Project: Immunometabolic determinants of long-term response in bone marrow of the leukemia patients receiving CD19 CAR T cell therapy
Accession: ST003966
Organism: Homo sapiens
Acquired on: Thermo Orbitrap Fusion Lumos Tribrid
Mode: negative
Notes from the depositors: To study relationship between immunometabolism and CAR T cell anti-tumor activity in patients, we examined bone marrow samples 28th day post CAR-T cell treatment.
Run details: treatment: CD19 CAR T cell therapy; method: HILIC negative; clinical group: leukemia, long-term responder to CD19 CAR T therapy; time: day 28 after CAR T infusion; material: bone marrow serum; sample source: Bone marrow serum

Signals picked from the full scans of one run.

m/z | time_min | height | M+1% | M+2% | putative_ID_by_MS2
210.038 | 7.45 | 2.2e6 | 9 | - |
119.017 | 7.46 | 1.5e6 | - | - |
307.032 | 7.47 | 2.9e6 | 12 | - |
121.044 | 7.48 | 7.4e7 | 5 | 1 |
77.055 | 7.48 | 7.3e6 | 4 | - |
225.029 | 7.48 | 6.3e6 | 7 | 1 |
265.078 | 7.48 | 5.6e6 | - | - |
203.047 | 7.48 | 3.0e6 | 7 | 1 |
309.042 | 7.48 | 2.2e6 | 9 | - |
287.060 | 7.48 | 1.6e6 | 9 | - |
120.038 | 7.48 | 1.5e6 | - | - |
387.026 | 7.52 | 9.8e6 | 11 | - |
469.029 | 7.52 | 4.3e6 | 12 | - |
124.122 | 7.52 | 2.3e6 | - | - |
551.033 | 7.52 | 1.8e6 | 16 | - |
89.024 | 7.55 | 6.3e6 | - | - | C3H5O3-
121.044 | 7.57 | 1.7e7 | 4 | 1 |
225.029 | 7.57 | 3.0e6 | 6 | - |
77.055 | 7.57 | 1.8e6 | - | - |
307.032 | 7.57 | 1.7e6 | 12 | - |
121.044 | 7.58 | 1.5e7 | 5 | 1 |
117.019 | 7.58 | 1.5e6 | 5 | - | C4H5O4-
221.031 | 7.60 | 2.3e6 | 3 | - |
112.986 | 7.65 | 4.2e6 | - | - |
124.122 | 7.65 | 1.5e6 | - | - |
89.025 | 7.66 | 5.5e6 | - | - | C3H5O3-
112.986 | 7.78 | 4.9e6 | - | - |
89.025 | 7.85 | 5.6e6 | 4 | - | C3H5O3-
130.051 | 7.94 | 7.8e6 | 6 | 1 | C5H8NO3-
89.024 | 7.94 | 6.7e6 | - | - | C3H5O3-
220.119 | 7.94 | 1.5e6 | 10 | - |
88.040 | 7.95 | 1.5e7 | 4 | - | C3H6NO2-
287.994 | 7.95 | 2.4e6 | 13 | 2 |
119.017 | 7.95 | 2.2e6 | 4 | 3 |
170.043 | 7.95 | 2.0e6 | 6 | - |
172.958 | 7.96 | 2.7e6 | - | - |
112.986 | 8.00 | 6.2e6 | - | - |
212.065 | 8.01 | 1.7e6 | 6 | - |
283.114 | 8.01 | 1.7e6 | 8 | - |
112.986 | 8.04 | 6.0e6 | - | - |
112.986 | 8.11 | 6.3e6 | - | - |
200.054 | 8.14 | 2.0e6 | 6 | 2 |
259.091 | 8.15 | 7.1e6 | 9 | 1 |
118.051 | 8.16 | 1.7e7 | 0 | 1 |
74.025 | 8.16 | 2.3e6 | 3 | - |
292.016 | 8.16 | 1.8e6 | 10 | 9 |
127.051 | 8.18 | 2.1e6 | 6 | - | C5H7N2O2-
112.986 | 8.23 | 6.0e6 | - | - |
112.986 | 8.25 | 5.6e6 | - | - |
89.025 | 8.27 | 5.1e6 | - | - | C3H5O3-
118.051 | 8.27 | 3.9e6 | - | - |
74.025 | 8.28 | 3.4e6 | 3 | - |
74.025 | 8.29 | 3.8e6 | 2 | - |
172.958 | 8.29 | 3.4e6 | - | - |
74.025 | 8.31 | 3.8e6 | 2 | - |
112.986 | 8.33 | 6.5e6 | - | - |
232.925 | 8.36 | 1.5e6 | - | - |
112.986 | 8.43 | 6.3e6 | - | - |
227.065 | 8.44 | 1.7e6 | 7 | - |
128.035 | 8.45 | 2.5e6 | 8 | - | C5H6NO3-
402.165 | 8.46 | 3.2e6 | 14 | 3 |
242.080 | 8.46 | 1.9e6 | 7 | - | C7H17NO6P-
316.117 | 8.46 | 1.4e6 | 9 | 2 | C8H20NO6P [M+CH3COO]-
145.062 | 8.47 | 1.3e8 | 6 | 1 | C5H9N2O3-
127.051 | 8.47 | 9.0e6 | 6 | - | C5H7N2O2-
128.035 | 8.47 | 3.4e6 | 6 | - | C5H6NO3-
313.113 | 8.48 | 1.3e7 | 11 | 1 | C10H18N4NaO6-
481.164 | 8.49 | 1.8e6 | 17 | 4 |
104.035 | 8.53 | 2.0e7 | 0 | 1 | C3H7NO3 [M-H]-
89.024 | 8.53 | 6.0e6 | - | - | C3H5O3-
272.086 | 8.53 | 4.3e6 | 8 | 1 |
74.025 | 8.53 | 2.3e6 | 2 | - |
231.060 | 8.54 | 3.6e6 | 6 | 1 |
104.035 | 8.55 | 1.9e7 | 4 | 1 | C3H7NO3 [M-H]-
278.000 | 8.55 | 1.6e6 | - | - |
131.046 | 8.60 | 1.8e7 | 4 | 1 |
285.082 | 8.60 | 2.9e6 | 8 | 1 |
113.036 | 8.60 | 2.8e6 | 4 | - |
179.056 | 8.61 | 1.3e7 | 7 | 1 | C6H11O6-
239.077 | 8.61 | 1.0e7 | 9 | 2 | C8H15O8-
215.033 | 8.61 | 3.0e6 | 7 | 33 |
214.049 | 8.66 | 2.4e6 | 6 | - | C5H13NO6P-
174.088 | 8.67 | 5.9e6 | 6 | - | C6H12N3O3-
131.083 | 8.67 | 5.0e6 | 6 | - | C5H11N2O2-
112.986 | 8.70 | 6.0e6 | - | - |
89.024 | 8.70 | 6.0e6 | - | - | C3H5O3-
112.986 | 8.73 | 6.7e6 | - | - |
172.958 | 8.76 | 2.4e6 | - | - |
232.925 | 8.76 | 1.6e6 | - | - |
89.024 | 8.78 | 6.1e6 | - | - | C3H5O3-
101.025 | 8.81 | 4.0e6 | 5 | 1 | C4H5O3-
101.024 | 8.83 | 3.8e6 | 5 | 1 | C4H5O3-
89.025 | 8.86 | 5.1e6 | - | - | C3H5O3-
112.986 | 8.87 | 6.8e6 | - | - |
193.035 | 8.89 | 3.2e6 | 8 | - | C6H9O7-
131.046 | 8.89 | 1.9e6 | 4 | 1 |
154.062 | 8.90 | 5.4e6 | 7 | - | C6H8N3O2-
315.081 | 8.94 | 6.0e6 | 11 | 2 |
102.056 | 8.94 | 4.2e6 | 4 | - | C4H8NO2-
337.063 | 8.94 | 3.7e6 | 9 | - |
